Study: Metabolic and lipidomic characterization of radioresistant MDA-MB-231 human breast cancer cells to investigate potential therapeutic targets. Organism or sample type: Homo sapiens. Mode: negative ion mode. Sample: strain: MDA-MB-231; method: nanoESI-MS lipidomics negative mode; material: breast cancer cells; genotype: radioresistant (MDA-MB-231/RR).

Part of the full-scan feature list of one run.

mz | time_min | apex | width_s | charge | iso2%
790.6 | 0.03 | 4.6e3 | 1 | - | -
563.2 | 0.03 | 1.2e4 | 1 | - | -
562.1 | 0.03 | 6.7e3 | 2 | - | -
578.5 | 0.03 | 4.1e3 | 1 | - | -
566.5 | 0.03 | 5.5e3 | 2 | - | -
787.8 | 0.03 | 9.1e3 | 9 | - | -
748.7 | 0.03 | 4.4e3 | 1 | - | -
584.3 | 0.03 | 9.6e3 | 2 | - | -
789.3 | 0.03 | 6.0e3 | 6 | - | -
759.8 | 0.03 | 5.7e3 | 3 | - | -
567.1 | 0.04 | 4.2e3 | 3 | - | -
785.2 | 0.05 | 6.7e3 | 4 | - | -
747.3 | 0.05 | 4.1e3 | 1 | - | -
608.9 | 0.05 | 6.3e3 | 5 | - | -
594.1 | 0.05 | 1.0e4 | 4 | - | -
788.1 | 0.05 | 9.3e3 | 1 | - | -
592.2 | 0.05 | 5.8e3 | 1 | - | -
807.1 | 0.05 | 5.5e3 | 8 | - | -
612.3 | 0.05 | 4.8e3 | 2 | - | -
590.1 | 0.05 | 4.6e3 | 7 | - | -
584.2 | 0.05 | 1.1e4 | 3 | - | -
613.3 | 0.05 | 4.4e3 | 2 | - | -
558.6 | 0.06 | 5.0e3 | 4 | - | -
567.8 | 0.06 | 4.1e3 | 1 | - | -
784.8 | 0.06 | 4.7e3 | 8 | - | -
582.3 | 0.06 | 4.6e3 | 1 | - | -
564.9 | 0.06 | 1.1e4 | 8 | - | -
887.6 | 0.06 | 6.2e3 | 8 | - | -
592.1 | 0.06 | 4.8e3 | 4 | - | -
748.6 | 0.07 | 4.8e3 | 4 | - | -
563.7 | 0.07 | 9.4e3 | 4 | - | -
614.0 | 0.07 | 4.1e3 | 1 | - | -
584.7 | 0.07 | 1.3e4 | 5 | - | -
785.9 | 0.07 | 1.2e4 | 4 | - | -
582.1 | 0.07 | 5.7e3 | 4 | - | -
595.0 | 0.07 | 4.5e3 | 2 | - | -
560.4 | 0.07 | 4.1e3 | 8 | - | -
562.4 | 0.08 | 8.5e3 | 1 | - | -
535.4 | 0.08 | 5.7e3 | 1 | - | -
718.6 | 0.08 | 5.2e3 | 2 | - | -
808.9 | 0.08 | 4.8e3 | 4 | - | -
612.9 | 0.08 | 4.3e3 | 3 | - | -
562.0 | 0.08 | 6.0e3 | 1 | - | -
630.8 | 0.08 | 4.1e3 | 3 | - | -
567.2 | 0.08 | 4.7e3 | 4 | - | -
563.0 | 0.08 | 1.5e4 | 6 | - | -
789.0 | 0.08 | 6.9e3 | 3 | - | -
616.0 | 0.08 | 6.3e3 | 6 | - | -
885.6 | 0.08 | 1.0e4 | 2 | 1 | -
535.0 | 0.08 | 7.9e3 | 6 | - | -
584.4 | 0.09 | 9.0e3 | 1 | - | -
759.7 | 0.09 | 6.7e3 | 5 | - | -
808.3 | 0.09 | 6.7e3 | 3 | - | -
606.8 | 0.09 | 5.3e3 | 2 | - | -
887.7 | 0.09 | 4.8e3 | 1 | - | -
614.2 | 0.09 | 4.5e3 | 7 | - | -
550.2 | 0.09 | 4.3e3 | 8 | - | -
615.2 | 0.09 | 4.1e3 | 12 | - | -
615.9 | 0.09 | 6.0e3 | 6 | - | -
564.5 | 0.09 | 9.5e3 | 3 | - | -
562.0 | 0.09 | 7.8e3 | 4 | - | -
566.1 | 0.09 | 7.6e3 | 7 | - | -
535.0 | 0.09 | 8.0e3 | 8 | - | -
582.7 | 0.09 | 6.4e3 | 18 | - | -
612.5 | 0.09 | 4.7e3 | 2 | - | -
585.8 | 0.09 | 7.5e3 | 11 | - | -
549.9 | 0.09 | 4.1e3 | 6 | - | -
534.5 | 0.10 | 5.0e3 | 2 | - | -
790.3 | 0.10 | 4.7e3 | 4 | - | -
585.4 | 0.10 | 1.2e4 | 3 | - | -
561.1 | 0.10 | 6.3e3 | 4 | - | -
819.4 | 0.10 | 4.4e3 | 3 | - | -
598.1 | 0.10 | 4.3e3 | 11 | 1 | -
568.3 | 0.10 | 5.6e3 | 3 | - | -
788.6 | 0.10 | 1.1e4 | 3 | 1 | -
584.3 | 0.11 | 1.1e4 | 4 | - | -
586.3 | 0.11 | 6.2e3 | 1 | - | -
593.6 | 0.11 | 6.5e3 | 1 | - | -
577.9 | 0.11 | 6.2e3 | 9 | - | -
588.1 | 0.11 | 5.1e3 | 4 | - | -
809.3 | 0.11 | 4.4e3 | 5 | - | -
759.8 | 0.11 | 6.7e3 | 4 | - | -
607.0 | 0.11 | 5.3e3 | 6 | - | -
885.5 | 0.11 | 9.4e3 | 2 | - | -
536.6 | 0.12 | 7.4e3 | 1 | - | -
616.3 | 0.12 | 6.2e3 | 1 | - | -
595.2 | 0.12 | 5.4e3 | 9 | - | -
718.6 | 0.12 | 5.3e3 | 2 | 1 | -
587.4 | 0.12 | 5.7e3 | 2 | - | -
596.1 | 0.12 | 6.5e3 | 8 | - | -
509.1 | 0.12 | 4.4e3 | 9 | - | -
788.3 | 0.12 | 1.2e4 | 10 | - | -
538.0 | 0.12 | 4.6e3 | 7 | - | -
760.1 | 0.12 | 8.1e3 | 9 | - | -
863.7 | 0.12 | 4.4e3 | 4 | 1 | -
581.9 | 0.12 | 4.1e3 | 2 | - | -
787.6 | 0.13 | 8.0e3 | 14 | - | -
568.0 | 0.13 | 6.4e3 | 5 | - | -
886.6 | 0.13 | 6.0e3 | 5 | - | -
580.3 | 0.13 | 4.2e3 | 6 | - | -
563.4 | 0.13 | 1.2e4 | 2 | - | -
562.5 | 0.13 | 1.1e4 | 4 | - | -
565.3 | 0.13 | 9.6e3 | 1 | - | -
612.0 | 0.13 | 5.8e3 | 5 | - | -
582.1 | 0.13 | 4.8e3 | 9 | - | -
563.8 | 0.13 | 9.9e3 | 6 | - | -
747.6 | 0.13 | 7.2e3 | 7 | - | -
559.0 | 0.13 | 7.0e3 | 6 | - | -
609.0 | 0.13 | 6.0e3 | 9 | - | -
511.1 | 0.13 | 4.9e3 | 7 | - | -
562.0 | 0.14 | 8.6e3 | 7 | - | -
580.2 | 0.14 | 4.2e3 | 1 | - | -
596.2 | 0.14 | 6.2e3 | 1 | - | -
591.9 | 0.14 | 5.0e3 | 2 | - | -
788.9 | 0.14 | 7.8e3 | 1 | - | -
819.4 | 0.14 | 4.0e3 | 11 | - | -
568.3 | 0.15 | 5.6e3 | 3 | 1 | 25
761.2 | 0.15 | 6.3e3 | 15 | 1 | -
538.4 | 0.15 | 4.1e3 | 3 | - | -
586.7 | 0.15 | 7.8e3 | 2 | - | -
612.2 | 0.15 | 5.6e3 | 6 | - | -
576.0 | 0.15 | 4.5e3 | 8 | - | -
786.3 | 0.15 | 1.3e4 | 8 | - | -
807.1 | 0.15 | 6.2e3 | 7 | - | -
835.5 | 0.15 | 4.1e3 | 3 | - | -
563.1 | 0.16 | 1.6e4 | 7 | - | -
537.1 | 0.16 | 1.2e4 | 8 | - | -
786.4 | 0.16 | 1.1e4 | 2 | - | -
808.0 | 0.16 | 7.8e3 | 14 | - | -
760.5 | 0.16 | 7.7e3 | 9 | - | -
608.8 | 0.16 | 6.4e3 | 11 | - | -
592.2 | 0.16 | 4.8e3 | 7 | - | -
552.1 | 0.16 | 4.4e3 | 5 | - | -
784.2 | 0.16 | 4.0e3 | 10 | - | -
610.2 | 0.16 | 7.4e3 | 13 | - | -
596.3 | 0.16 | 6.9e3 | 3 | - | -
590.1 | 0.16 | 5.0e3 | 10 | - | -
1066.2 | 0.16 | 4.0e3 | 3 | 1 | -
585.0 | 0.16 | 1.3e4 | 1 | - | -
584.4 | 0.16 | 9.6e3 | 2 | - | -
616.0 | 0.16 | 6.5e3 | 5 | - | -
561.2 | 0.16 | 6.0e3 | 4 | - | -
595.4 | 0.16 | 5.0e3 | 2 | - | -
567.4 | 0.16 | 4.7e3 | 3 | - | -
552.2 | 0.16 | 4.3e3 | 4 | - | -
1067.6 | 0.16 | 4.2e3 | 4 | 1 | -
565.0 | 0.16 | 1.3e4 | 9 | - | -
789.3 | 0.16 | 6.3e3 | 12 | 1 | -
582.9 | 0.16 | 6.1e3 | 6 | - | -
616.5 | 0.16 | 4.7e3 | 2 | - | -
831.5 | 0.16 | 4.0e3 | 3 | - | -
606.8 | 0.17 | 5.6e3 | 20 | - | -
886.7 | 0.17 | 4.2e3 | 1 | - | -
748.6 | 0.17 | 6.2e3 | 4 | - | -
557.0 | 0.17 | 4.5e3 | 5 | - | -
560.5 | 0.17 | 4.9e3 | 10 | - | -
537.9 | 0.17 | 4.6e3 | 2 | - | -
536.0 | 0.17 | 5.7e3 | 5 | - | -
538.8 | 0.17 | 5.2e3 | 4 | - | -
632.1 | 0.17 | 4.1e3 | 7 | - | -
885.5 | 0.17 | 9.5e3 | 4 | - | -
566.2 | 0.18 | 8.0e3 | 11 | - | -
586.1 | 0.18 | 7.3e3 | 6 | - | -
592.2 | 0.18 | 5.8e3 | 5 | - | -
759.6 | 0.18 | 4.3e3 | 1 | - | -
761.3 | 0.18 | 6.2e3 | 15 | - | -
808.5 | 0.18 | 5.1e3 | 4 | - | -
578.3 | 0.18 | 5.1e3 | 4 | - | -
557.2 | 0.18 | 4.3e3 | 1 | - | -
563.8 | 0.18 | 1.0e4 | 2 | - | -
560.9 | 0.18 | 5.6e3 | 4 | - | -
550.1 | 0.18 | 4.3e3 | 4 | - | -
594.3 | 0.18 | 8.3e3 | 1 | - | -
593.7 | 0.18 | 8.3e3 | 2 | - | -
510.8 | 0.18 | 4.3e3 | 3 | - | -
788.5 | 0.18 | 1.2e4 | 4 | - | -
537.3 | 0.18 | 9.0e3 | 1 | - | -
558.7 | 0.18 | 6.8e3 | 15 | - | -
613.1 | 0.18 | 4.7e3 | 7 | - | -
565.8 | 0.19 | 7.9e3 | 4 | - | -
568.6 | 0.19 | 4.8e3 | 2 | - | -
608.7 | 0.19 | 6.8e3 | 16 | - | -
589.0 | 0.19 | 4.1e3 | 7 | - | -
587.4 | 0.19 | 5.0e3 | 2 | - | -
594.1 | 0.19 | 1.1e4 | 13 | - | -
807.8 | 0.19 | 7.5e3 | 11 | - | -
785.7 | 0.20 | 1.0e4 | 3 | - | -
834.6 | 0.20 | 4.0e3 | 9 | - | -
885.6 | 0.20 | 1.0e4 | 8 | 1 | -
747.7 | 0.20 | 7.2e3 | 2 | - | -
610.4 | 0.20 | 6.8e3 | 12 | - | -
567.4 | 0.20 | 4.1e3 | 3 | - | -
537.0 | 0.20 | 1.3e4 | 8 | - | -
789.4 | 0.20 | 7.4e3 | 7 | - | -
508.9 | 0.20 | 4.3e3 | 5 | - | -
616.7 | 0.20 | 4.2e3 | 3 | - | -
618.0 | 0.20 | 4.2e3 | 5 | 1 | -
562.1 | 0.20 | 7.1e3 | 8 | - | -
596.1 | 0.20 | 6.4e3 | 7 | 1 | -
539.1 | 0.20 | 5.9e3 | 10 | - | -
